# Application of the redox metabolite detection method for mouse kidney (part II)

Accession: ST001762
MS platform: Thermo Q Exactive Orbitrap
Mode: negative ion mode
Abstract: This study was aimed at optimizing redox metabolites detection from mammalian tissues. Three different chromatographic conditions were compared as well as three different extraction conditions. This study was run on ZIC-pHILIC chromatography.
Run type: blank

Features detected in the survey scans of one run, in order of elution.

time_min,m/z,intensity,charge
9.51,244.906,1.6e5,-
9.51,156.921,9.8e4,-
9.51,312.914,6.6e4,-
9.51,180.989,5.9e4,-
9.54,265.163,7.0e4,-
9.56,96.977,2.2e5,-
9.59,220.936,1.1e5,-
9.64,156.955,7.4e4,-
9.66,234.932,7.5e4,-
9.66,254.220,5.9e4,-
9.69,96.977,2.1e5,-
9.71,166.957,1.2e5,-
9.74,196.910,1.0e5,-
9.79,154.947,2.8e5,-
9.79,174.955,1.7e5,-
9.81,258.921,2.7e5,-
9.81,320.896,2.0e5,-
9.81,194.940,1.4e5,-
9.81,179.989,6.0e4,-
9.84,196.903,2.7e5,-
9.84,270.888,7.7e4,-
9.86,371.066,7.2e4,-
9.86,225.186,6.3e4,-
9.86,165.997,6.1e4,-
9.89,267.233,8.9e4,-
9.89,297.917,7.4e4,-
9.89,159.103,6.9e4,-
9.91,232.924,2.4e5,-
9.91,358.881,7.7e4,-
9.91,380.863,6.2e4,-
9.94,178.903,1.6e5,-
9.94,235.953,1.3e5,-
9.94,360.888,8.3e4,1
9.94,114.936,7.5e4,-
9.94,376.861,6.3e4,-
9.94,259.920,6.1e4,-
9.94,194.988,5.9e4,-
9.94,149.061,5.8e4,-
9.96,95.980,4.0e5,-
9.96,350.861,1.7e5,-
9.96,398.873,6.9e4,-
9.99,274.880,1.2e5,-
9.99,368.871,7.2e4,1
10.02,298.913,2.3e5,-
10.02,273.883,2.3e5,-
10.02,336.898,1.4e5,-
10.02,134.973,1.1e5,-
10.02,156.955,8.8e4,-
10.02,133.066,5.7e4,-
10.10,154.947,3.0e5,-
10.10,105.936,2.2e5,-
10.10,276.932,1.7e5,-
10.10,107.934,1.4e5,-
10.10,290.894,1.1e5,1
10.13,310.902,9.3e4,-
10.13,313.931,7.6e4,-
10.13,257.925,7.3e4,-
10.13,392.864,6.2e4,-
10.17,173.957,2.5e5,-
10.17,180.989,5.7e4,-
10.24,116.080,6.8e4,-
10.24,156.955,6.1e4,-
10.28,118.942,3.2e5,-
10.28,216.934,8.9e4,-
10.28,256.927,5.7e4,-
10.31,187.097,7.2e4,-
10.31,211.145,7.2e4,-
10.35,210.972,2.9e5,-
10.35,366.927,1.2e5,-
10.35,150.962,8.7e4,-
10.35,270.939,8.0e4,-
10.39,158.009,2.7e5,-
10.39,287.953,1.3e5,-
10.39,209.976,9.3e4,-
10.39,110.970,6.7e4,-
10.42,340.931,7.0e4,-
10.46,262.953,1.6e5,-
10.46,175.025,8.8e4,-
10.46,400.853,6.1e4,-
10.49,236.912,1.6e5,-
10.49,306.857,9.6e4,-
10.49,312.894,9.1e4,-
10.49,289.949,8.9e4,-
10.49,309.856,8.1e4,-
10.51,310.855,9.2e4,-
10.53,191.020,2.9e5,-
10.53,200.986,1.4e5,-
10.53,118.998,6.7e4,-
10.57,224.906,3.0e5,-
10.57,260.873,3.0e5,-
10.57,312.856,1.3e5,-
10.57,154.015,6.9e4,-
10.57,232.874,6.7e4,-
10.57,174.908,6.5e4,-
10.57,136.940,6.2e4,-
10.57,430.864,5.9e4,-
10.57,314.876,5.8e4,-
10.59,296.921,9.4e4,-
10.60,238.891,4.0e5,-
10.60,174.937,3.9e5,-
